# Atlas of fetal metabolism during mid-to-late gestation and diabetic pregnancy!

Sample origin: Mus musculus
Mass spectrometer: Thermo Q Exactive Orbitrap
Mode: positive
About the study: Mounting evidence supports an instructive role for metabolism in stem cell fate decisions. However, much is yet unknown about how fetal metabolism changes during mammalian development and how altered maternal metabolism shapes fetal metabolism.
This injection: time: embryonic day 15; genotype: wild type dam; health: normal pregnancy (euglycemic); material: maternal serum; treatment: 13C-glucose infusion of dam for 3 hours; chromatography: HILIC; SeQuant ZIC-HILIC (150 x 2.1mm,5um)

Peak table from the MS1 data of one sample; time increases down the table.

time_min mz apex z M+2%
6.91 120.0581 2.2e5 - -
6.91 235.0916 2.0e5 - -
6.91 707.0724 2.0e5 - -
6.91 234.0960 1.8e5 - -
6.91 198.0422 1.8e5 - -
6.91 120.0540 1.7e5 - -
6.91 303.1375 1.7e5 - -
6.91 339.0754 1.7e5 - -
6.91 179.0544 1.7e5 - -
6.91 338.0484 1.6e5 - -
6.91 229.1115 1.6e5 - -
6.91 429.1694 1.4e5 - -
6.91 340.0457 1.4e5 - -
6.91 278.1083 1.3e5 - -
6.91 404.1006 1.3e5 - -
6.91 197.0065 1.2e5 - -
6.91 198.0674 1.1e5 - -
6.91 721.0518 1.1e5 - -
6.91 320.0724 1.0e5 - -
6.91 151.0692 9.2e4 - -
6.91 192.1052 9.1e4 - -
6.91 224.0941 8.8e4 - -
6.91 442.9811 8.8e4 - -
6.91 446.0518 8.3e4 - -
6.91 240.1166 8.1e4 - -
6.91 79.2287 8.0e4 - -
6.91 102.0433 7.0e4 - -
6.91 177.0428 6.9e4 - -
6.91 79.0069 6.6e4 - -
6.91 219.0967 6.3e4 - -
6.91 237.1062 6.3e4 - -
6.91 342.0429 6.3e4 - -
6.91 444.0545 6.3e4 - -
6.91 225.0983 6.2e4 - -
6.91 168.0957 6.2e4 - -
6.91 174.0755 5.8e4 - -
6.91 144.0650 5.6e4 - -
6.91 185.1028 5.5e4 - -
6.91 179.0399 5.4e4 - -
6.91 285.0456 4.8e4 - -
6.91 230.1133 4.6e4 - -
6.91 193.1329 3.4e4 - -
6.96 306.1472 3.0e5 - -
6.96 156.0999 2.8e5 - -
6.96 212.0837 2.4e5 - -
6.96 212.0116 2.4e5 - -
6.96 308.1131 2.0e5 1 -
6.96 176.0910 1.8e5 - -
6.96 161.0913 1.7e5 - -
6.96 208.0631 1.6e5 - -
6.96 358.1956 1.5e5 - -
6.96 84.0447 1.2e5 - -
6.96 178.0703 1.1e5 - -
6.96 392.1194 1.0e5 - -
6.96 212.0806 8.9e4 - -
6.96 314.1335 7.7e4 - -
6.96 330.0950 7.4e4 - -
6.96 360.1482 5.6e4 - -
6.96 290.1332 5.2e4 - -
6.96 177.0687 5.0e4 - -
7.02 156.0684 4.2e5 - -
7.02 502.1426 2.3e5 - -
7.02 156.0664 2.1e5 - -
7.02 212.0142 1.7e5 - -
7.02 231.0971 1.3e5 - -
7.02 294.1168 1.2e5 - -
7.02 247.1390 1.0e5 - -
7.02 218.1490 9.4e4 - -
7.02 222.0568 7.0e4 - -
7.02 321.1381 5.9e4 - -
7.02 427.0485 5.5e4 - -
7.02 102.0659 5.1e4 - -
7.02 195.0871 4.3e4 - -
7.07 178.0580 3.4e5 - -
7.07 405.0668 3.2e5 - -
7.07 174.0866 3.1e5 - -
7.07 324.1483 2.6e5 - -
7.07 311.1446 1.8e5 - -
7.07 112.0868 7.5e4 - -
7.07 231.1440 7.2e4 - -
7.07 407.0946 6.7e4 - -
7.12 92.0612 2.3e5 - -
7.12 494.1957 2.2e5 1 -
7.12 488.1757 2.1e5 - -
7.12 367.1628 1.7e5 - -
7.12 82.0523 1.7e5 - -
7.12 306.0602 1.3e5 - -
7.12 489.1789 1.2e5 - -
7.12 219.1329 7.5e4 - -
7.12 403.1401 7.5e4 - -
7.12 500.2158 7.4e4 - -
7.12 493.1981 7.1e4 - -
7.12 490.1827 6.4e4 - -
7.12 313.0447 6.3e4 - -
7.12 491.1855 6.2e4 - -
7.12 111.0683 5.9e4 - -
7.12 81.0444 4.8e4 - -
7.12 106.0862 3.8e4 - -
7.17 156.1028 2.9e5 - -
7.17 397.1198 2.6e5 1 -
7.17 206.0619 2.6e5 - -
7.17 391.0994 2.5e5 - -
7.17 392.1030 1.2e5 - -
7.17 393.1062 9.7e4 - -
7.17 212.0630 8.8e4 - -
7.17 394.1098 6.6e4 - -
7.17 390.1034 6.4e4 - -
7.17 281.0286 6.0e4 - -
7.17 407.0733 5.6e4 - -
7.17 386.1442 5.4e4 - -
7.17 111.0552 5.1e4 - -
7.17 530.2067 4.0e4 - -
7.17 110.1017 3.6e4 - -
7.22 245.0789 3.6e5 - -
7.22 132.1071 3.1e5 - -
7.22 132.0485 2.7e5 - -
7.22 219.0256 2.6e5 1 21
7.22 86.0603 2.1e5 - -
7.22 343.1517 2.0e5 - -
7.22 90.0637 2.0e5 - -
7.22 389.1339 1.9e5 - -
7.22 244.0779 1.6e5 - -
7.22 208.0686 1.6e5 - -
7.22 383.1137 1.6e5 - -
7.22 225.0456 1.4e5 - -
7.22 287.0884 1.4e5 - -
7.22 114.0548 1.3e5 - -
7.22 283.0404 1.3e5 - -
7.22 132.0450 1.1e5 - -
7.22 248.0938 1.1e5 - -
7.22 304.1489 1.0e5 - -
7.22 250.0981 9.5e4 - -
7.22 273.0171 8.7e4 - -
7.22 384.1170 7.6e4 - -
7.22 328.1851 4.5e4 - -
7.27 276.1371 3.2e5 - -
7.27 398.0313 2.7e5 - -
7.27 90.0779 2.7e5 - -
7.27 273.1272 2.4e5 - -
7.27 90.0330 2.1e5 - -
7.27 156.0953 1.8e5 - -
7.27 271.1203 1.7e5 - -
7.27 314.1444 1.5e5 - -
7.27 464.1854 1.4e5 - -
7.27 272.1237 1.3e5 - -
7.27 458.1650 1.2e5 - -
7.27 279.1471 9.2e4 - -
7.27 392.1644 9.1e4 - -
7.27 93.0890 8.6e4 - -
7.27 263.1224 8.1e4 - -
7.27 233.1488 5.9e4 - -
7.27 233.1122 5.6e4 - -
7.27 90.0437 5.5e4 - -
7.27 219.1735 4.8e4 - -
7.32 523.0455 3.4e5 1 21
7.32 773.0741 3.3e5 1 37
7.32 312.1376 3.2e5 - -
7.32 72.0555 1.5e5 - -
7.32 87.0789 1.3e5 - -
7.32 91.0522 1.1e5 - -
7.32 301.1414 5.3e4 - -
7.38 152.0922 3.7e5 - -
7.38 715.1247 2.8e5 - -
7.38 90.0643 2.6e5 - -
7.38 343.1626 2.1e5 - -
7.38 468.1065 2.0e5 - -
7.38 126.0370 1.7e5 - -
7.38 593.1195 1.3e5 - -
7.38 126.0591 1.1e5 - -
7.38 840.1372 7.5e4 - -
7.38 93.0747 7.4e4 - -
7.42 148.0610 2.7e5 - -
7.42 134.0626 2.5e5 - -
7.42 376.0492 2.4e5 - -
7.42 147.0256 2.3e5 - -
7.42 626.0773 1.9e5 - -
7.42 501.0634 1.6e5 - -
7.42 90.0465 1.4e5 - -
7.42 518.0897 8.1e4 - -
7.42 391.2822 6.8e4 - -
7.42 420.3170 6.4e4 - -
7.42 278.1444 5.8e4 - -
7.47 217.1285 2.0e5 - -
7.47 135.0659 1.9e5 - -
7.47 126.0060 1.5e5 - -
7.47 647.1314 1.3e5 - -
7.47 348.0686 1.2e5 - -
7.47 177.1226 1.1e5 - -
7.47 131.0466 1.1e5 - -
7.47 253.0311 1.0e5 - -
7.47 311.1220 6.5e4 - -
7.52 189.1226 3.3e5 - -
7.52 522.1177 3.0e5 1 -
7.52 130.0330 2.7e5 - -
7.52 130.0106 2.3e5 - -
7.52 204.0858 2.1e5 - -
7.52 151.0868 1.5e5 - -
7.52 225.1223 1.4e5 - -
7.52 272.0897 1.4e5 - -
7.52 86.0513 1.3e5 - -
7.52 130.0549 1.3e5 - -
7.52 150.0375 1.1e5 - -
7.52 150.1354 1.0e5 - -
7.52 151.0826 1.0e5 - -
7.52 103.0777 7.6e4 - -
7.52 130.0398 6.1e4 - -
7.52 75.0313 5.8e4 - -
7.52 131.0134 5.4e4 - -
7.58 147.0502 4.1e5 - -
7.58 149.0623 4.0e5 - -
7.58 148.0981 4.0e5 - -
7.58 147.0854 3.6e5 - -
7.58 358.1624 3.4e5 1 24
7.58 296.1542 3.4e5 - -
7.58 149.1017 3.3e5 - -
7.58 130.0653 2.6e5 - -
7.58 297.1576 1.4e5 - -
7.58 544.0992 1.4e5 - -
7.58 148.0543 1.2e5 - -
7.58 149.1070 1.2e5 - -
7.58 85.0480 1.1e5 - -
7.58 258.0742 1.1e5 - -
7.58 367.1329 9.7e4 - -
7.58 261.1434 9.1e4 - -
7.58 130.0602 8.4e4 - -
7.58 521.2067 8.2e4 - -
7.58 419.0850 7.8e4 - -
7.58 149.0562 7.2e4 - -
7.58 163.1323 6.2e4 - -
7.58 161.0913 5.5e4 - -
7.58 517.1928 5.1e4 - -
7.63 148.0857 2.8e5 - -
7.63 171.0758 2.1e5 - -
7.63 185.0316 1.9e5 - -
7.63 173.0913 1.6e5 - -
7.63 268.1013 9.2e4 - -
7.63 515.1868 8.0e4 - -
7.63 102.0743 8.0e4 - -
7.63 762.2414 7.5e4 - -
7.63 116.0341 5.8e4 - -
7.63 149.1168 5.1e4 - -
7.63 522.2101 4.9e4 - -
7.63 132.0165 4.1e4 - -
7.63 234.1324 4.0e4 - -
7.67 155.0419 2.9e5 - -
7.67 146.0918 2.1e5 - -
7.67 147.0264 1.8e5 - -
7.67 204.1333 1.7e5 - -
7.67 130.0328 1.4e5 - -
7.67 307.1123 1.4e5 - -
7.67 234.0762 1.3e5 - -
7.67 345.0588 1.1e5 - -
7.67 160.1077 9.3e4 - -
7.67 278.1235 6.7e4 - -
7.67 251.0685 6.6e4 - -
7.67 274.1212 4.4e4 - -
7.67 264.0525 4.4e4 - -
7.67 302.0695 3.8e4 - -
7.73 161.1277 3.1e5 - -
7.73 239.0628 1.4e5 - -
7.73 163.0708 1.2e5 - -
7.73 212.0122 7.1e4 - -
7.78 456.0575 3.7e5 - -
7.78 517.1262 3.4e5 - -
7.78 143.1175 2.5e5 - -
7.78 477.1121 2.2e5 - -
7.78 222.1067 2.1e5 - -
7.78 220.1001 1.8e5 - -
7.78 208.1172 1.7e5 - -
7.78 147.0306 1.3e5 - -
7.78 214.1370 7.5e4 - -
7.83 189.0863 3.6e5 - -
7.83 547.1172 2.3e5 - -
7.83 195.0872 1.0e5 - -
7.88 308.0899 3.4e5 - -
7.88 172.0598 3.3e5 - -
7.88 174.0666 1.4e5 - -
7.88 464.0806 1.4e5 - -
7.88 173.0631 1.3e5 - -
7.88 291.0837 7.9e4 - -
7.88 119.0895 5.3e4 - -
7.88 105.0740 4.8e4 - -
7.88 240.1415 4.5e4 - -
7.92 339.0337 3.2e5 - -
7.92 82.7600 3.1e5 - -
7.92 376.0630 2.9e5 - -
7.92 287.0536 2.7e5 - -
7.92 331.5452 2.5e5 - -
7.92 73.5643 1.9e5 - -
7.92 328.0809 1.8e5 - -
7.92 898.9140 1.7e5 2 -
7.92 139.0174 1.6e5 - -
7.92 172.1326 1.4e5 - -
7.92 271.5691 1.4e5 - -
7.92 166.0255 1.3e5 - -
7.92 391.1011 1.3e5 - -
7.92 125.9850 1.3e5 - -
7.92 618.1093 1.0e5 - -
7.92 400.2425 8.9e4 - -
7.92 683.0602 8.5e4 - -
7.92 217.1061 5.9e4 - -
7.92 159.1123 5.7e4 - -
7.92 228.1219 5.5e4 - -
7.92 91.2859 5.0e4 - -
7.98 293.1235 3.4e5 - -
7.98 293.0594 3.3e5 - -
7.98 175.0309 3.1e5 - -
7.98 810.1212 2.8e5 1 -
7.98 293.0305 2.7e5 - -
7.98 247.0915 2.3e5 - -
7.98 393.0439 1.8e5 - -
7.98 175.0708 1.6e5 - -
7.98 983.1266 1.1e5 - -
7.98 132.0613 1.1e5 - -
8.02 315.0856 4.1e5 - -
8.02 649.0958 2.7e5 - -
8.02 330.9853 2.6e5 - -
8.02 203.1133 2.6e5 - -
8.02 315.0128 2.3e5 - -
8.02 71.7889 1.5e5 - -
8.02 88.0385 1.4e5 - -
8.02 315.0252 8.7e4 - -
8.02 146.0433 8.4e4 - -
8.02 151.0700 6.8e4 - -
8.02 172.1520 4.9e4 - -
8.07 637.6148 3.7e5 2 -
8.07 76.0397 3.3e5 - -
8.07 293.0645 3.0e5 - -
8.07 607.1558 2.9e5 1 -
8.07 637.1132 2.8e5 - -
8.07 497.0544 2.2e5 - -
8.07 78.7658 2.2e5 - -
8.07 222.0785 2.0e5 - -
8.07 332.0927 1.7e5 - -
8.07 374.1029 1.7e5 - -
8.07 123.0401 1.1e5 - -
8.07 293.9623 9.7e4 - -
8.07 276.1948 8.6e4 - -
8.07 114.0549 7.0e4 - -
8.07 376.0815 6.3e4 - -
8.07 504.1838 6.3e4 - -
8.07 420.3174 5.4e4 - -
8.13 943.1839 3.7e5 1 76
8.13 337.0480 3.4e5 1 -
8.13 314.9212 3.0e5 - -
8.13 168.0432 2.1e5 - -
8.13 371.0738 1.5e5 - -
8.13 164.0912 1.3e5 - -
8.13 176.1100 1.1e5 - -
8.13 256.1644 1.0e5 - -
8.13 70.0649 5.4e4 - -
8.13 86.0603 4.8e4 - -
8.18 161.0827 2.4e5 - -
8.18 384.1133 2.3e5 - -
8.18 490.1612 1.7e5 - -
8.18 144.0651 1.6e5 - -
8.18 113.0709 1.2e5 - -
8.18 651.1065 7.4e4 - -
8.18 468.1917 6.9e4 - -
8.18 617.1771 5.4e4 - -
8.24 346.0080 4.1e5 - -
8.24 176.0762 1.6e5 - -
8.24 176.0391 1.3e5 - -
8.24 176.0944 1.2e5 - -
8.24 363.0341 7.2e4 - -
8.24 238.0914 7.1e4 - -
8.24 158.0443 6.3e4 - -
8.24 135.0478 5.6e4 - -
8.24 161.0915 5.4e4 - -
8.24 133.0967 4.8e4 - -
8.24 177.0798 4.1e4 - -
8.29 334.0811 2.6e5 - -
8.29 669.0688 1.3e5 - -
8.29 212.0839 9.8e4 - -
8.29 255.0459 9.6e4 - -
8.29 351.1075 9.5e4 - -
8.29 671.0664 8.1e4 - -
8.29 240.1416 4.4e4 - -
8.29 212.1080 3.7e4 - -
8.29 549.1507 3.7e4 - -
8.29 144.9818 3.5e4 - -
8.34 356.0082 3.2e5 - -
8.34 471.0047 3.0e5 - -
8.34 149.0827 1.2e5 - -
8.34 214.0985 9.2e4 - -
8.34 212.0110 8.8e4 - -
8.34 212.1050 8.7e4 - -
8.34 145.0491 6.9e4 - -
8.34 245.1123 5.6e4 - -
8.34 685.0484 3.3e4 - -
8.39 173.0205 4.0e5 - -
8.39 279.1281 1.9e5 - -
8.39 235.0512 1.4e5 - -
8.39 234.9938 1.2e5 - -
8.39 212.1761 9.2e4 - -
8.39 88.1124 8.3e4 - -
8.39 235.1015 7.8e4 - -
8.39 235.1156 7.3e4 - -
8.39 664.0745 6.3e4 - -
8.39 134.0808 5.0e4 - -
